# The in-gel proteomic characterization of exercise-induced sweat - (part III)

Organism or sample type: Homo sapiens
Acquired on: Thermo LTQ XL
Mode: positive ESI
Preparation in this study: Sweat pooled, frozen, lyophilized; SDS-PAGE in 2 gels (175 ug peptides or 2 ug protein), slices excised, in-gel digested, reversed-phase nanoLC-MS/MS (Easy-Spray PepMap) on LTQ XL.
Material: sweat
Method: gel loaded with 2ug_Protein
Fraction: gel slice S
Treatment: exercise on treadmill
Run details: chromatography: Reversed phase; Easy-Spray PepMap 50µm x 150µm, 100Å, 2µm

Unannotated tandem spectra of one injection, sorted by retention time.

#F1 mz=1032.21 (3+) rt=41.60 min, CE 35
515.28:12 602.37:8 938.80:5 944.67:6 947.63:4 950.80:5 970.44:5 976.47:4 982.42:35 988.34:6 1014.59:7 1069.14:4 1147.40:15 1203.87:24 1238.29:9 1247.39:63 1281.95:23 1290.93:100 1375.00:8 1416.45:6 1425.33:7 1425.94:4

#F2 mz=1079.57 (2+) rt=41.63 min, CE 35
515.25:27 602.33:22 948.40:32 956.84:27 958.71:33 995.92:61 1004.55:44 1005.22:100 1013.83:74 1053.17:27 1061.42:21 1062.05:39 1062.74:25 1183.64:17 1356.89:16 1469.86:18 1556.89:53 1557.89:23 1625.92:45 1626.89:29 1643.97:66 1644.86:36

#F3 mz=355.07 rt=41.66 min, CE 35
267.00:100 269.07:2 284.89:16 336.87:8 339.20:4

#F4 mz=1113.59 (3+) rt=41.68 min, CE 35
758.53:12 836.71:16 845.72:15 932.67:22 951.40:21 953.50:11 958.90:23 959.52:16 999.10:16 1038.52:26 1045.70:19 1095.76:12 1201.56:47 1202.31:16 1204.32:20 1258.73:13 1389.53:10 1420.55:10 1429.28:27 1430.04:12 1437.69:100 1438.58:54

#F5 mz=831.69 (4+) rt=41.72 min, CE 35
379.92:23 596.75:29 605.65:27 653.62:23 758.54:60 759.68:38 760.61:36 773.18:67 780.81:27 814.39:27 816.62:45 818.04:47 818.78:100 820.40:19 881.66:19 932.62:24 944.13:20 1001.59:95 1002.33:60 1009.84:21 1058.51:58 1284.07:33

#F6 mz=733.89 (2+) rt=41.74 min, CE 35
554.48:7 575.39:18 579.27:15 602.75:7 610.01:15 611.29:10 612.05:6 618.86:21 620.50:10 645.60:11 650.76:12 654.41:24 659.48:52 668.46:100 669.89:6 707.42:7 716.18:8 757.61:6 822.50:7 921.55:13 1034.67:17 1149.68:9

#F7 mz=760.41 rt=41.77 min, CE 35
383.03:4 443.30:4 496.11:7 512.28:4 530.41:4 546.34:3 593.34:4 594.33:3 601.33:4 611.27:63 629.28:100 724.19:3 741.60:5 742.43:16

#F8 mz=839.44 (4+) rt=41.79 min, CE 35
758.51:96 764.74:22 770.65:100 775.77:23 779.77:18 802.67:19 803.62:21 807.68:22 808.51:64 814.52:21 818.96:24 821.03:51 821.94:31 825.65:27 826.43:38 860.70:26 896.74:27 1016.63:40 1031.69:17 1054.99:18 1075.72:18 1299.05:39

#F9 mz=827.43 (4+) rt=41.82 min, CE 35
707.46:53 708.17:40 733.81:68 755.01:48 758.41:95 759.77:50 773.03:90 773.68:57 780.70:76 808.43:100 809.52:70 810.32:75 811.70:46 813.93:55 814.73:62 882.13:54 887.59:50 944.50:66 1001.61:91 1002.44:58 1037.02:43 1058.27:88

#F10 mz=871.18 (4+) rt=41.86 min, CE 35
544.53:47 593.85:4 728.55:10 756.84:3 766.24:15 799.29:58 831.52:4 839.85:5 843.63:7 853.57:6 971.52:11 972.12:7 990.59:3 1055.81:20 1079.30:5 1087.67:56 1088.71:12 1089.94:4 1112.93:4 1148.85:32 1198.38:100 1199.30:4

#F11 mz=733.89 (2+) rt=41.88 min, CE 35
536.63:7 554.36:6 575.37:22 579.37:17 602.80:6 609.92:15 611.85:7 618.90:22 620.37:12 645.41:11 650.58:12 654.41:26 659.44:67 668.41:100 669.11:7 707.52:7 715.99:6 757.47:8 921.73:13 973.54:6 1034.58:17 1149.64:10

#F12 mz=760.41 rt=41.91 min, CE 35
328.20:2 383.06:6 443.20:3 496.13:8 512.31:3 530.38:5 546.32:3 583.25:3 594.20:3 601.40:5 611.28:70 628.62:6 629.37:100 700.80:3 724.42:2 739.88:2 741.64:4 742.33:19

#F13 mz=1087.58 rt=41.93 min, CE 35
360.31:3 368.12:7 472.40:3 481.31:16 489.39:3 560.41:3 564.38:6 600.57:3 710.50:4 727.44:11 728.52:100 840.44:22 843.63:3 923.49:3 941.47:12 948.70:3 1043.94:3 1059.70:3 1066.66:6 1068.77:4 1069.61:14 1070.60:5

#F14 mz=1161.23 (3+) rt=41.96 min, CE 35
728.70:28 971.52:13 972.37:9 1085.71:9 1087.58:100 1088.64:21 1098.65:9 1133.45:10 1134.78:9 1140.25:10 1141.16:16 1142.53:10 1143.82:16 1148.70:11 1198.15:11 1199.00:20 1378.07:30 1379.00:10 1540.95:45 1542.13:30 1543.06:9 1942.08:10

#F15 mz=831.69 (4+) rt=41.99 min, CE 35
379.91:19 596.79:19 653.20:20 758.49:48 759.51:28 760.34:19 773.27:48 780.33:31 813.68:19 814.51:22 815.72:22 816.67:26 818.04:19 818.78:100 881.82:18 882.79:18 944.17:20 1001.59:68 1002.27:45 1027.55:22 1058.47:43 1284.03:21

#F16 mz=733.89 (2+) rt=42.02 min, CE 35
536.86:8 545.72:7 554.58:6 575.30:19 579.36:14 609.91:16 611.39:7 618.89:25 620.31:13 645.77:13 650.71:12 654.49:27 659.52:57 668.45:100 707.47:7 715.78:7 757.56:6 822.56:8 921.60:11 973.49:9 1034.64:16 1149.65:9

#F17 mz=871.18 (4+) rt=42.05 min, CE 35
544.42:49 715.54:13 728.52:11 766.25:24 799.28:66 816.94:22 817.62:17 826.65:11 828.46:13 839.12:20 852.89:31 853.64:22 862.03:11 971.61:37 1026.28:11 1055.84:23 1087.70:96 1088.70:12 1148.65:25 1198.12:100 1198.78:26 1336.91:15

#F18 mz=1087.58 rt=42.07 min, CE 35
368.29:6 481.44:18 560.43:9 564.42:7 710.58:6 727.40:16 728.54:100 840.54:15 843.67:5 941.57:13 962.86:4 974.00:6 1012.88:5 1026.71:7 1043.63:5 1045.13:7 1051.41:12 1056.74:8 1063.77:5 1068.72:19 1069.64:26 1070.71:10

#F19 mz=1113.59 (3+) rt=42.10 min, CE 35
758.70:17 932.55:23 938.53:12 951.69:11 958.92:14 998.39:15 999.05:12 1004.86:18 1032.73:13 1038.61:19 1045.65:20 1046.81:13 1201.56:41 1202.61:21 1258.78:11 1332.53:11 1389.36:12 1429.10:14 1430.52:14 1437.66:88 1438.51:100 1439.52:12

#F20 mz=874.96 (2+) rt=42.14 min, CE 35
288.28:25 401.37:15 514.61:15 612.39:15 630.43:15 645.62:36 744.48:28 758.62:31 792.11:23 800.85:62 809.58:71 843.95:20 848.75:21 856.85:43 857.72:100 987.66:62 991.69:17 1102.66:93 1215.78:51 1316.77:28 1443.74:16 1444.74:19

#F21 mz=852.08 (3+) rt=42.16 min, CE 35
735.62:30 736.44:12 779.10:52 779.79:17 785.27:33 785.97:13 806.35:10 828.64:22 833.70:22 834.70:19 840.27:10 910.27:42 990.07:29 990.74:27 1038.76:14 1047.19:100 1047.92:76 1103.63:66 1104.23:71 1128.63:12 1177.24:26 1177.97:24

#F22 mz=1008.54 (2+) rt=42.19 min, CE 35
758.58:39 780.28:13 827.74:15 836.88:100 837.78:16 845.65:27 932.62:79 933.70:19 943.33:15 951.12:67 951.93:77 971.64:44 972.68:25 990.43:18 991.08:15 1045.66:63 1046.76:35 1084.61:26 1201.82:52 1202.84:24 1240.81:15 1314.97:22

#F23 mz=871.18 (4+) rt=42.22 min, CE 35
402.28:15 544.35:25 715.70:13 728.57:12 766.47:24 799.07:49 807.56:15 811.93:13 816.83:17 817.79:17 834.77:15 838.99:23 839.73:21 843.39:17 849.27:15 852.66:33 853.70:51 971.65:29 1087.73:55 1148.78:20 1198.32:100 1336.71:14

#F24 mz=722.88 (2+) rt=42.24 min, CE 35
556.28:8 590.81:8 591.60:6 598.25:10 598.97:31 600.72:9 607.77:23 608.57:7 609.32:8 634.57:15 639.44:6 643.15:13 644.00:6 647.85:47 648.53:100 656.66:9 657.30:51 658.08:10 704.44:6 705.13:16 899.55:7 1012.81:7

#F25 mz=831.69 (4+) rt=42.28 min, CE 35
596.76:28 714.64:24 758.67:78 759.72:52 773.05:63 780.03:43 780.81:44 797.74:30 814.23:46 816.46:26 817.35:30 818.24:64 818.86:83 882.01:26 932.50:23 953.60:26 983.60:23 1001.29:32 1002.01:100 1009.72:40 1058.41:43 1284.45:29

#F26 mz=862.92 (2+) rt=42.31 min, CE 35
402.40:47 515.35:35 628.55:33 715.61:96 732.32:24 734.34:31 748.72:31 788.98:19 797.79:100 808.53:37 828.62:62 843.80:23 844.40:31 845.04:45 991.78:85 992.73:30 1010.50:26 1106.74:52 1235.70:53 1336.81:49 1496.83:22 1497.86:20

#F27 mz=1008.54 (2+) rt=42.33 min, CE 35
601.45:14 758.50:28 780.31:15 836.57:72 837.26:24 845.67:25 894.17:16 932.65:73 933.58:22 942.92:17 951.39:100 971.07:24 971.73:23 972.66:13 990.98:28 991.69:16 1045.64:71 1046.82:17 1084.75:29 1201.72:74 1202.81:18 1314.86:26

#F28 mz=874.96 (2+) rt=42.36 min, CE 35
288.17:29 743.97:31 758.38:37 759.38:25 768.85:28 800.60:36 808.49:32 809.47:61 814.73:24 827.91:35 837.01:37 842.45:28 856.12:57 857.16:100 857.99:67 859.26:34 959.26:45 987.69:46 991.61:25 1102.69:94 1250.30:26 1316.91:36

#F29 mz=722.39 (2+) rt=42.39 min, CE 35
533.78:18 556.22:22 564.06:16 598.40:23 599.09:31 607.72:58 609.04:17 633.86:38 639.24:24 643.19:42 647.85:90 648.52:99 657.18:100 662.86:20 685.21:22 686.92:20 702.03:22 703.12:30 704.01:33 704.97:67 710.45:22 1011.64:24

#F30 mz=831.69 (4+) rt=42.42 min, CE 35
379.77:13 605.61:19 653.14:16 758.59:36 759.77:17 772.99:29 780.33:27 781.21:18 798.78:17 816.12:13 816.82:17 818.53:100 881.95:17 932.70:14 944.25:19 1001.84:92 1009.18:18 1058.37:31 1069.24:25 1108.88:18 1275.43:13 1284.16:18
